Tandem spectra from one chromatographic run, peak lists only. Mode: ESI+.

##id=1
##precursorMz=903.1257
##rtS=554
mass/charge  Intensity
158.9643     2.6
184.8817     1.9
216.9187     2.7
217.1582     1.9
226.9559     7.5
249.1979     2.0
284.8162     2.9
337.0977     3.4
389.2509     2.5
430.9303     2.4
564.3796     2.0
587.5536     4.8
588.5642     4.2
679.4666     2.6
811.9359     2.4
859.1068     2.7
873.6024     8.9
874.1077     12.5
874.6102     5.3
875.0968     2.4
894.2349     2.2
894.6401     2.8
896.9397     2.1
899.2662     5.2
899.6426     6.7
899.6728     6.9
899.7468     3.3
900.0081     2.3
900.1429     6.6
900.3062     4.8
900.6441     6.7
900.6790     7.6
900.9445     3.3
901.1448     5.3
901.6071     19.2
903.1263     100.0

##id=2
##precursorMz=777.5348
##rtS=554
mass/charge  Intensity
81.0322      3.7
101.0721     5.8
157.1207     4.5
158.9652     2.3
184.8925     3.7
191.0294     2.2
198.9195     2.6
200.9483     3.0
226.9470     3.5
233.1812     2.2
235.0582     2.5
252.8806     2.9
264.1796     3.7
273.1923     2.3
286.8581     2.7
352.2129     2.6
430.3031     2.7
439.8705     2.7
456.1404     2.6
545.3654     2.8
572.8983     2.2
675.3177     2.2
716.9574     2.2
725.1558     2.9
749.5168     2.2
756.5228     3.9
773.5218     4.8
773.8601     6.3
774.1765     2.7
774.5651     3.0
775.0588     6.2
775.5334     5.7
777.5342     100.0

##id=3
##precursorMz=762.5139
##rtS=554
mass/charge  Intensity
81.0321      5.7
101.0720     13.1
175.1360     5.6
226.9527     11.7
325.2172     10.1
351.2297     4.9
438.2789     4.9
438.7941     7.1
447.2991     15.4
466.2958     5.2
496.3411     5.9
525.3488     6.9
612.4148     6.7
621.4192     6.7
679.4620     8.9
681.4667     7.2
737.5110     9.7
739.5128     12.6
759.0611     5.2
760.0336     10.4
760.5264     5.0
762.5137     100.0

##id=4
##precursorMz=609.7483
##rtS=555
mass/charge  Intensity
117.0896     2.9
184.8916     2.0
186.1231     1.9
206.1395     1.3
215.1443     1.3
226.9544     2.4
244.1676     2.1
273.1875     1.2
275.8815     1.5
291.1879     1.3
291.2195     1.3
336.9297     1.2
337.1083     1.3
585.9931     1.3
590.4050     1.7
590.7383     1.3
601.7510     1.2
607.4468     1.7
607.4932     1.4
608.0618     1.4
609.7479     100.0

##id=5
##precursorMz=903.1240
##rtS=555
mass/charge  Intensity
117.0925     1.0
158.9629     2.1
226.9483     4.8
284.8137     1.6
362.9229     1.8
396.9022     0.9
430.9056     1.0
524.8246     1.3
562.3688     0.9
566.8926     1.9
587.5464     3.6
588.5528     1.2
737.5057     1.2
764.5267     1.2
823.0745     1.0
873.0901     1.1
873.5993     4.0
874.1066     3.6
874.6024     1.9
879.1008     0.9
898.6076     1.0
899.1360     0.9
899.2574     2.4
899.3095     0.9
899.5558     1.0
899.6414     3.3
900.1433     2.7
900.6567     3.6
900.8738     0.9
901.1542     4.8
901.4864     1.1
901.6138     19.0
903.1263     100.0

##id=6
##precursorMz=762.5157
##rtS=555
mass/charge  Intensity
101.0708     8.6
101.0953     6.3
157.1188     6.6
226.9516     9.6
248.1626     5.1
325.2170     4.5
362.9234     4.9
364.2474     4.3
409.2628     5.5
438.2866     6.2
447.3014     9.3
467.3076     5.7
496.3240     6.3
525.3417     6.5
554.8738     4.6
621.4214     6.5
737.5120     5.0
739.5118     7.5
757.5461     4.5
759.5278     5.6
760.0249     6.1
760.5358     8.2
762.5162     100.0

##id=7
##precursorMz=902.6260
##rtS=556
mass/charge  Intensity
87.0431      0.7
117.0904     0.9
158.9634     0.9
215.1413     0.6
226.9504     2.4
284.8153     0.8
284.9106     0.7
337.1012     0.8
362.9297     1.3
387.2210     0.6
396.9118     0.6
430.9201     0.7
447.2996     0.9
487.3229     0.6
498.9048     0.7
503.3367     0.6
587.5570     1.3
588.5633     1.0
621.4146     0.8
737.5006     0.6
815.0425     0.8
852.6201     0.6
872.5739     1.3
873.5806     1.1
873.6095     1.2
874.1088     1.1
898.6774     0.6
899.2623     1.4
899.6252     2.2
899.7175     1.1
899.9571     0.8
900.1375     4.2
900.2788     0.6
900.5725     1.0
900.6408     4.4
902.6255     100.0

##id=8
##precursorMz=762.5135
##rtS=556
mass/charge  Intensity
99.0800      7.8
101.0711     5.4
226.9502     12.5
264.1795     4.3
306.2058     4.0
325.2200     8.3
352.7982     5.4
438.2908     11.2
438.7942     5.0
447.2982     6.3
496.3252     5.1
525.3478     5.6
554.3698     4.9
621.4097     5.8
661.4478     4.7
737.4985     6.9
739.5134     7.6
740.0110     6.5
760.0435     4.7
760.5339     11.7
762.5121     100.0

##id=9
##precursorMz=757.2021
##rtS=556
mass/charge  Intensity
99.0792      57.9
101.0892     26.2
117.0880     28.2
157.1225     43.1
159.1408     27.7
184.8861     40.1
187.1277     33.7
206.1376     31.2
226.9522     100.0
247.8300     56.9
248.1570     44.1
273.1897     36.1
313.1949     42.1
325.2235     52.5
331.7318     28.7
352.8057     49.5
364.2654     30.2
380.2456     60.9
389.2493     57.9
409.2606     80.2
429.2815     25.7
438.2939     61.9
438.7845     42.1
447.2922     73.7
467.3109     54.0
467.8082     58.9
495.3149     33.7
496.3278     37.6
505.3277     58.4
525.3516     62.9
554.3695     43.1
583.3945     47.0
612.9303     40.1
679.4829     51.5
737.5072     65.3
740.0013     35.2

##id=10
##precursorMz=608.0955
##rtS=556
mass/charge  Intensity
81.0307      74.1
129.9864     65.4
157.1177     62.9
186.1216     66.7
233.1723     66.7
247.8302     67.9
267.1763     76.6
286.8618     60.5
305.8728     69.1
306.2018     66.7
336.9360     75.3
337.0999     66.7
447.2936     98.8
487.3288     65.4
545.3601     62.9
605.4196     100.0
608.0907     67.9

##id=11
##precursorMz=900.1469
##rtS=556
mass/charge  Intensity
117.0887     30.2
158.9639     24.1
197.1152     12.2
216.9254     20.1
226.9456     41.5
294.9350     20.1
302.2098     22.6
331.2137     13.7
352.8965     15.6
389.2498     18.6
447.2955     17.1
505.3256     24.4
545.3424     17.7
545.3752     13.7
563.3822     25.6
566.8842     13.7
587.5379     20.7
588.5460     17.7
621.4258     24.7
679.4650     12.2
737.5061     13.1
795.5530     19.2
814.5305     26.8
815.5475     19.2
853.5815     20.4
882.7385     13.1
896.6106     12.2
897.6686     22.0
900.1431     100.0

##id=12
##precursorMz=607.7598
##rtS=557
mass/charge  Intensity
117.0884     94.3
185.1138     44.0
186.1234     68.6
215.1371     39.6
244.1593     50.3
267.1791     66.0
319.1942     47.8
345.2348     49.7
389.2542     53.5
445.2692     39.0
447.2985     37.7
458.3053     40.3
545.3627     44.0
561.3563     52.2
563.3803     55.3
564.3753     48.4
602.7755     46.5
604.4177     88.7
604.4641     46.5
605.3423     48.4
605.4241     100.0

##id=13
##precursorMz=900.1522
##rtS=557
mass/charge  Intensity
101.0990     12.1
117.0925     18.9
158.9631     12.9
175.1356     21.4
216.9212     17.0
226.9524     74.3
284.8158     16.7
478.7494     12.1
505.3383     12.3
559.5208     12.1
563.3766     27.4
564.3819     21.6
587.5453     38.1
621.4223     21.9
677.4535     19.2
679.4631     26.0
764.5087     12.6
793.5440     16.7
815.0276     13.4
831.0121     12.1
841.9149     12.9
853.5840     23.8
873.0876     14.0
879.6190     14.0
897.6555     12.1
898.3754     12.1
900.1490     100.0

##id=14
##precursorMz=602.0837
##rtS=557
mass/charge  Intensity
81.0342      11.4
90.9754      15.0
99.0831      12.0
117.0905     15.6
158.9665     42.0
186.1214     40.8
215.1459     11.4
226.9513     100.0
233.1727     21.2
247.8365     26.7
267.1713     14.4
273.1813     15.0
294.9392     12.3
305.0661     11.7
305.8737     12.0
319.1866     78.9
337.1032     13.2
362.8960     12.6
362.9269     34.7
365.1410     11.4
372.2375     13.8
389.2497     18.4
409.2605     28.2
409.7679     15.3
430.9244     12.3
438.7885     10.7
447.2846     12.9
496.3391     12.0
505.3432     13.8
597.3884     11.0
598.7225     13.2
599.4005     50.3
599.7368     46.9
600.0490     18.4
600.4072     30.1

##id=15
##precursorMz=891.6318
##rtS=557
mass/charge  Intensity
90.9782      14.5
117.0911     8.8
158.8857     8.0
175.1326     15.7
186.1206     12.9
215.1340     6.5
216.9221     6.7
226.9523     28.1
244.1666     12.7
273.1890     12.3
286.8201     6.7
331.7291     6.5
380.8163     6.4
389.2472     6.9
430.9079     7.7
447.3116     13.1
505.3384     8.3
506.3544     6.5
563.3651     7.0
583.4150     6.4
679.4701     10.9
737.5229     6.5
757.0220     7.0
765.1957     8.5
793.5272     7.5
795.5450     15.4
836.0697     6.7
864.5956     8.7
865.5989     7.7
887.0961     11.6
887.6036     65.2
888.1016     100.0
888.6008     83.6
889.1016     21.2
889.6399     36.9
891.6201     12.1

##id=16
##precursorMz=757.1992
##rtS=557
mass/charge  Intensity
81.0303      46.8
87.0458      67.1
99.0796      49.1
158.9625     33.5
175.1300     45.7
186.1251     32.9
215.1452     37.6
226.9505     56.6
244.1674     56.6
273.1846     34.1
286.8600     47.4
306.2207     38.2
325.2173     41.6
363.9163     46.2
380.7499     52.0
389.2518     62.4
409.2659     65.3
409.7765     41.6
410.7702     35.8
429.2757     45.1
438.2875     77.5
447.2963     60.7
448.3007     46.2
467.3208     43.4
496.3329     100.0
496.8344     35.8
505.3343     70.5
525.3572     49.1
554.3766     56.1
563.3742     54.3
679.4730     37.6
727.4858     39.9
737.5129     38.2
739.5087     46.8
753.5103     38.2
754.0245     54.3

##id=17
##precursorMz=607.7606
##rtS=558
mass/charge  Intensity
81.0326      74.3
117.0905     75.4
158.9633     39.6
175.1304     40.6
186.1238     100.0
215.1423     100.0
228.8176     37.4
233.1738     47.1
244.1666     61.0
247.8303     75.4
305.8677     44.9
371.2489     37.4
438.2935     45.5
447.2971     51.9
448.3013     38.5
487.8305     36.4
503.3188     36.9
505.3389     45.5
604.4103     54.0
604.7613     39.6
605.3785     36.9
605.4311     66.8
605.4944     46.5
607.7617     58.3

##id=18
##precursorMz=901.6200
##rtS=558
mass/charge  Intensity
81.0274      3.5
117.0939     4.5
158.9619     3.8
175.1326     7.8
226.9509     15.4
331.2182     7.7
389.2475     5.1
430.9146     4.5
447.2971     6.1
503.3120     3.8
505.3269     9.8
563.3725     5.1
564.3846     4.5
587.5646     3.8
588.5443     5.2
619.4042     6.1
621.4285     5.1
622.4207     3.9
679.4661     7.1
737.5117     11.7
795.5506     4.8
853.6015     7.5
872.5817     13.8
873.0696     4.8
873.5800     6.0
874.1251     3.5
897.1204     5.6
897.6615     3.9
899.1313     6.2
899.2756     6.8
899.6501     6.3
899.9514     6.5
901.6214     100.0

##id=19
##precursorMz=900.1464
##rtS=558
mass/charge  Intensity
117.0916     17.4
215.1434     13.5
226.9551     26.3
244.1669     12.2
352.8059     15.9
389.2572     18.8
430.9130     14.7
445.2809     12.2
505.3309     34.8
563.3748     13.5
566.8807     15.9
621.4186     20.5
622.4200     12.4
679.4716     24.0
680.4550     20.5
719.4879     15.1
737.5089     12.2
795.5449     16.8
853.5776     13.7
872.5709     18.6
872.9107     13.2
896.5927     13.7
897.5995     17.0
897.6856     12.2
900.1489     100.0

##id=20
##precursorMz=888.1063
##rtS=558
mass/charge  Intensity
81.0327      8.4
90.9763      6.7
99.0787      12.2
115.0785     14.0
117.0905     9.8
175.1364     14.0
184.8927     10.5
186.1251     16.8
215.1415     6.7
216.9257     5.8
226.9490     22.4
243.9393     6.6
352.8946     8.1
389.2538     6.1
418.2975     8.7
447.9034     7.6
503.3255     6.7
505.3413     11.6
505.8563     6.7
619.4020     5.8
621.4271     9.9
679.4697     5.9
737.5128     7.0
795.9131     5.6
796.5505     6.5
851.5859     5.9
863.5920     8.9
864.5994     9.2
865.1032     17.2
865.6002     12.4
883.6244     7.6
884.6125     10.2
885.1188     16.0
885.6039     5.9
886.5917     48.8
888.1050     100.0

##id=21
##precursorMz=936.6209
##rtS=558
mass/charge  Intensity
158.9652     5.4
200.9524     3.6
216.9184     3.1
226.9504     30.3
238.9150     3.3
320.8720     5.5
343.2368     3.4
634.8762     5.4
849.7720     3.1
873.0602     3.5
880.9503     5.0
887.2770     4.1
901.6152     7.8
902.1160     14.7
902.6292     100.0
903.1290     81.7
903.6352     57.4
904.1266     19.7
904.6258     6.0
904.9776     3.8
905.1354     3.5
905.9310     3.1
906.8926     3.7
932.1529     3.2
933.6857     7.1
934.6871     10.0
936.6080     3.1

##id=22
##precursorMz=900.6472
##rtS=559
mass/charge  Intensity
99.0788      13.8
115.0735     10.7
158.9641     9.1
226.9515     53.3
244.1638     10.2
352.8017     11.8
389.2523     18.0
447.2934     22.2
503.3213     9.5
505.3322     31.3
563.3817     19.7
564.3769     10.4
566.8856     11.9
619.4114     12.6
621.4122     11.2
679.4683     25.6
680.4715     14.4
735.4847     9.5
737.5054     21.7
795.5511     23.6
853.5814     17.4
872.5782     25.1
873.0826     15.8
879.6019     13.6
898.6565     13.5
899.1460     19.2
900.6485     100.0

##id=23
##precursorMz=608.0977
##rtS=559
mass/charge  Intensity
81.0315      60.4
117.0918     51.3
175.1303     50.2
206.1404     32.0
226.9523     64.0
247.8322     100.0
267.1800     38.1
313.1908     34.5
337.1022     36.5
351.2240     44.2
371.2410     35.0
387.2399     34.5
389.2480     65.0
409.2630     37.6
438.2838     38.6
447.2885     70.6
467.2981     43.7
505.3354     58.9
506.3499     53.8
525.3534     34.5
563.3729     71.0
604.4393     38.6
605.4222     62.5

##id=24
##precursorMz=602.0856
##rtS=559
mass/charge  Intensity
81.0294      13.1
90.9768      19.9
99.0800      13.6
117.0905     38.1
158.9660     21.3
186.1234     14.2
200.9522     17.0
206.1384     15.1
215.1426     14.2
226.9510     88.6
227.8111     17.9
227.9528     14.8
228.8179     22.7
233.1729     15.9
247.8262     35.2
248.1597     21.9
267.1790     18.2
286.8683     21.0
302.7054     14.8
305.8711     15.9
311.9328     14.5
319.1895     24.1
342.2233     14.2
363.9289     14.8
380.2440     19.0
389.2520     22.2
409.2656     22.2
447.2961     26.7
467.3110     28.7
496.3260     13.4
496.8388     15.1
599.0698     23.9
599.4003     100.0
599.7337     96.3
600.0702     66.7
600.4203     27.0

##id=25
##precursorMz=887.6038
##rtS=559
mass/charge  Intensity
117.0901     5.0
158.9656     4.8
215.1501     4.7
226.9519     13.1
233.0695     3.1
233.1685     4.6
242.8458     3.4
243.9292     2.9
244.1646     4.2
273.1819     4.0
360.7510     3.3
379.9091     3.8
389.2521     4.8
445.2768     5.8
447.2964     5.8
505.3351     8.3
506.3453     3.0
561.3572     3.3
563.3818     5.4
564.3687     3.4
619.4044     5.1
622.4266     4.6
679.4632     7.2
680.4718     3.4
737.4969     4.6
795.5553     7.2
853.5906     3.8
864.5984     8.9
865.0844     5.3
865.5902     3.7
884.1064     4.9
884.6848     3.3
885.1231     8.8
885.6201     5.1
885.6936     5.7
887.6044     100.0

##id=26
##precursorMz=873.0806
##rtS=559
mass/charge  Intensity
81.0318      0.7
87.0436      3.3
158.9617     0.8
226.9524     1.6
229.1496     1.1
335.1910     0.7
430.9116     1.5
498.9152     0.8
559.5191     0.9
573.3740     0.7
764.2016     1.0
820.5557     2.3
821.5692     0.9
826.5623     0.7
827.5709     0.7
843.5574     1.1
849.5024     0.9
849.5763     5.8
850.0845     6.0
850.5787     3.5
851.7593     0.6
869.5773     0.8
869.6433     1.0
870.0999     13.8
870.5344     1.1
870.6093     10.6
870.6910     0.8
871.1050     5.8
871.3243     1.0
873.0815     100.0

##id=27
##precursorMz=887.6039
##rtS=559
mass/charge  Intensity
81.0319      2.4
87.0457      2.4
99.0794      6.0
117.0885     7.1
157.1098     4.1
175.1340     2.6
226.9491     10.1
227.2036     2.8
273.1879     6.7
302.2032     2.7
337.2415     3.0
447.3011     4.0
447.8146     3.5
504.3191     3.1
506.3394     2.4
515.8978     2.6
561.3451     2.5
563.3825     4.8
611.3990     2.5
678.4594     2.8
679.4609     6.4
735.4997     3.0
737.5063     3.7
738.4932     3.9
795.5402     3.7
808.0576     2.6
835.5946     2.9
853.5880     3.0
864.5989     11.6
865.1115     6.8
865.6106     5.7
884.6005     2.7
885.1115     3.9
885.6216     4.0
885.7014     4.2
887.6021     100.0

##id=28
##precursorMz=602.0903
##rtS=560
mass/charge  Intensity
81.0317      33.9
117.0908     37.3
158.9640     35.7
175.1293     20.4
186.1203     16.9
226.9493     85.4
244.1613     18.8
247.8344     48.7
248.1661     13.8
294.9477     18.2
302.2076     23.5
305.8705     22.5
362.9263     51.1
371.2396     19.6
380.2525     12.4
409.2627     20.9
409.7689     29.9
428.2834     13.0
438.2884     28.1
438.7901     16.7
443.3513     34.9
444.3559     23.5
447.2953     37.0
467.3119     29.1
467.8141     15.1
488.7794     12.2
495.3248     23.0
496.3346     24.3
524.3395     18.2
525.3444     13.5
599.2468     12.2
599.4030     96.3
599.7356     89.2
600.0682     100.0
600.4067     16.1
600.4396     20.9

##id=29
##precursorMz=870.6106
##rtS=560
mass/charge  Intensity
87.0447      32.4
145.0887     8.4
195.0992     7.8
203.1308     14.4
226.9532     50.2
241.0953     9.9
255.1507     11.0
299.1494     8.6
362.9286     11.7
430.9112     16.0
498.9073     9.1
560.5337     8.3
563.3699     7.6
566.8859     16.0
662.4557     10.0
792.0337     9.5
820.5557     10.8
821.0568     12.8
827.0823     8.6
827.5786     7.4
849.5740     88.7
850.0764     100.0
850.5840     62.0
851.0913     22.7
866.5953     21.2
867.0978     9.1
867.4175     7.6
867.6258     9.1
869.0336     9.4
870.6028     71.4

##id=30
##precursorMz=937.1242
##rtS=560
mass/charge  Intensity
101.0710     3.5
216.9222     3.8
226.9529     19.2
362.9257     6.4
430.9148     5.0
835.7222     3.0
873.1027     3.9
901.5993     12.2
902.1127     15.4
902.4957     3.6
902.6270     95.4
903.0051     4.9
903.1289     100.0
903.4254     3.0
903.6337     53.6
904.1323     26.7
904.6526     4.0
932.6536     3.1
933.6872     12.2
934.6855     3.8
937.1265     4.0

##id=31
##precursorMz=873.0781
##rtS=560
mass/charge  Intensity
87.0429      1.0
203.1311     1.3
226.9515     2.9
345.2303     0.7
362.9249     0.6
430.9081     1.7
457.2802     0.7
498.9013     1.4
559.5254     0.7
566.8851     1.5
634.8825     0.7
649.4184     0.6
762.5013     0.6
820.5580     0.9
821.0546     1.4
822.0543     0.6
826.5532     1.0
827.0671     0.6
843.5630     0.6
845.0702     0.8
849.5734     8.0
850.0788     4.8
850.5743     3.1
851.0856     1.5
851.5845     0.7
869.6060     0.7
870.0058     0.6
870.1030     8.4
870.6025     12.4
870.8488     0.8
871.1066     4.0
871.4911     0.7
873.0809     100.0

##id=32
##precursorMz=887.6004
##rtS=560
mass/charge  Intensity
87.0456      3.5
99.0816      2.8
101.0990     3.4
117.0915     5.7
157.1276     3.4
175.1308     4.5
186.1235     3.6
226.9508     6.4
232.1692     3.2
244.1642     4.2
264.1830     4.6
273.1858     3.6
302.2104     5.5
360.7529     3.2
362.9267     3.1
389.7717     2.7
447.3067     4.9
448.3056     2.5
505.3368     4.0
563.3708     6.0
582.9222     2.5
621.4249     3.2
679.4650     4.7
737.5173     5.4
764.2037     2.5
764.8860     2.5
796.5552     4.7
853.5835     3.2
864.6038     9.6
865.1026     8.1
865.5963     2.6
883.6057     3.1
885.1047     3.1
885.4998     2.7
885.6304     8.3
887.6057     100.0

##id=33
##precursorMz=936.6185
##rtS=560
mass/charge  Intensity
226.9514     18.6
294.9486     3.3
362.9287     5.2
371.2488     3.9
430.9095     7.6
634.8588     3.3
879.5740     3.6
899.5187     3.0
901.6315     5.5
902.1294     8.6
902.4716     3.8
902.6276     100.0
903.1274     98.4
903.6284     54.0
904.1429     15.5
904.6245     3.9
905.1188     3.8
932.0941     6.1
932.1497     5.0
933.1302     4.4
933.6873     9.8
934.6624     3.9
934.7222     5.0
936.6223     6.7

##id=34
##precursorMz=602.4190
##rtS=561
mass/charge  Intensity
81.0317      31.8
99.0809      10.7
117.0896     14.9
157.1215     13.2
158.9684     22.4
186.1230     33.1
215.1459     20.0
226.9525     31.2
244.1649     14.0
247.8291     27.2
248.1661     15.8
286.8577     11.2
306.9826     11.2
319.1805     10.7
331.2219     24.3
342.2221     18.0
351.2255     26.3
365.1316     12.9
380.2418     16.9
380.7467     13.8
389.2616     17.1
409.2641     14.0
409.7588     14.3
420.7893     14.0
429.2890     13.2
443.3412     19.7
447.2905     18.0
467.3018     15.4
505.3322     22.8
563.3719     11.6
599.3973     100.0
599.6853     13.6
599.7354     57.2
600.0712     54.2
600.3976     22.6
600.4412     19.1

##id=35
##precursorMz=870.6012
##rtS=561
mass/charge  Intensity
87.0440      45.2
158.9654     7.0
184.8891     7.2
226.9492     49.8
258.1590     15.0
299.1402     6.7
341.2067     7.5
418.2422     6.7
475.2885     7.0
566.8905     17.0
631.4229     9.3
647.4025     7.3
701.5779     7.0
791.5421     10.1
797.5756     8.2
813.9182     7.3
820.5606     11.7
821.0510     10.6
821.5602     12.4
826.5778     11.7
827.0744     9.5
849.5778     100.0
850.0840     71.8
850.5850     62.2
851.0615     9.3
851.5854     19.1
866.0791     11.7
866.5447     7.3
866.6080     14.0
867.5635     17.1
867.6728     12.7
868.5593     10.4
868.6152     10.8
870.6011     83.3

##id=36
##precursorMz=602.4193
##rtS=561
mass/charge  Intensity
81.0297      17.0
117.0897     34.4
137.1047     14.2
157.1185     14.6
158.9657     33.8
175.1343     23.6
186.1248     22.1
226.9513     54.8
228.8101     18.0
233.1763     18.3
247.8306     22.3
248.1669     18.3
267.1766     10.4
273.1989     12.1
342.2262     11.9
351.2212     22.3
371.2391     10.6
380.2477     10.0
380.7438     11.9
389.2544     24.0
409.2637     31.0
409.7609     22.3
429.2515     10.8
429.2814     13.2
430.9157     10.6
438.7856     19.5
447.2964     27.4
467.3073     20.2
467.8144     13.6
496.3296     13.6
563.3785     17.4
599.3967     100.0
599.7330     64.6
600.0613     34.8
600.3996     13.0
600.7408     11.5

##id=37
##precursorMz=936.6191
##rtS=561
mass/charge  Intensity
226.9505     12.5
430.9175     4.4
873.0934     3.8
901.6288     6.1
902.1174     10.6
902.5311     4.3
902.6264     100.0
902.9087     3.4
903.1279     98.7
903.6307     46.6
904.1292     21.6
904.2485     3.1
904.6330     9.2
932.6225     4.5
932.7145     3.4
933.6708     3.3
936.6136     4.1

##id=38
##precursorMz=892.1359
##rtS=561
mass/charge  Intensity
99.0795      12.6
115.0751     10.7
117.0883     5.9
157.1283     4.9
175.1319     11.7
186.1269     9.7
200.9575     4.3
215.1453     8.3
226.9517     19.8
244.1654     9.8
264.1944     4.7
273.1880     8.7
274.1911     6.7
302.2067     8.7
302.7070     6.2
331.2271     7.8
389.2588     7.5
447.2871     5.6
505.3321     9.9
619.3931     4.9
621.4124     6.4
679.4663     10.2
738.5023     6.8
795.5303     4.4
796.5472     5.2
853.5898     10.1
854.5880     4.2
864.5943     5.4
865.1265     10.0
866.1172     6.6
887.5977     31.3
888.0985     100.0
888.6041     69.7
889.1088     31.0
889.6119     8.1
889.6583     10.1

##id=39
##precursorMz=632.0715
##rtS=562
mass/charge  Intensity
90.9775      13.7
107.0742     3.9
158.9603     33.0
184.8861     3.3
219.0598     4.1
226.9513     39.2
229.9551     3.3
235.1656     4.3
294.9355     6.1
322.2135     3.8
337.1065     4.9
353.2411     4.5
362.9252     17.1
387.2391     4.8
430.9190     5.7
443.3102     3.6
546.0451     3.9
564.8643     6.0
603.4216     4.1
609.0767     6.1
609.4149     91.5
609.7467     100.0
610.0823     56.7
610.1594     4.4
610.4175     14.1
610.7492     8.4
612.9647     5.7
613.0685     4.5
628.4940     7.0
628.7686     14.5
629.0913     27.8
629.4424     11.1
629.7637     9.1
630.1122     5.5
630.3649     3.6
630.4333     7.8

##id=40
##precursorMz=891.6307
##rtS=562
mass/charge  Intensity
101.0962     4.4
117.0916     5.4
157.1018     4.6
159.1356     3.4
175.1286     5.3
186.1228     3.8
215.1411     12.1
226.9491     8.3
233.1700     4.5
244.1606     11.2
252.8792     5.4
273.1912     8.0
302.2071     5.4
331.2125     6.2
389.2538     5.4
447.2916     6.8
448.2972     3.5
505.3376     6.5
563.3892     5.6
564.3929     3.8
679.4523     9.4
680.4609     3.3
737.4993     6.3
764.5366     3.3
795.5441     8.3
807.0299     3.6
854.5785     6.1
864.6057     3.2
865.0922     9.4
865.5986     5.9
887.0847     4.4
887.6021     69.4
888.1032     100.0
888.6074     71.0
889.1003     21.9
889.6397     14.6

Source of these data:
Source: Homo sapiens
Acquired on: maXis
Preparation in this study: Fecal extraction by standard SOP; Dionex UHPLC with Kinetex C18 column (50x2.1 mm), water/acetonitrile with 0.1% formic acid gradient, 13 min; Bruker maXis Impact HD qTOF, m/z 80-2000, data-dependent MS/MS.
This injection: material: feces
Data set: Danone fermentation study
Tags: fecal, fermentation, fermented foods
MassIVE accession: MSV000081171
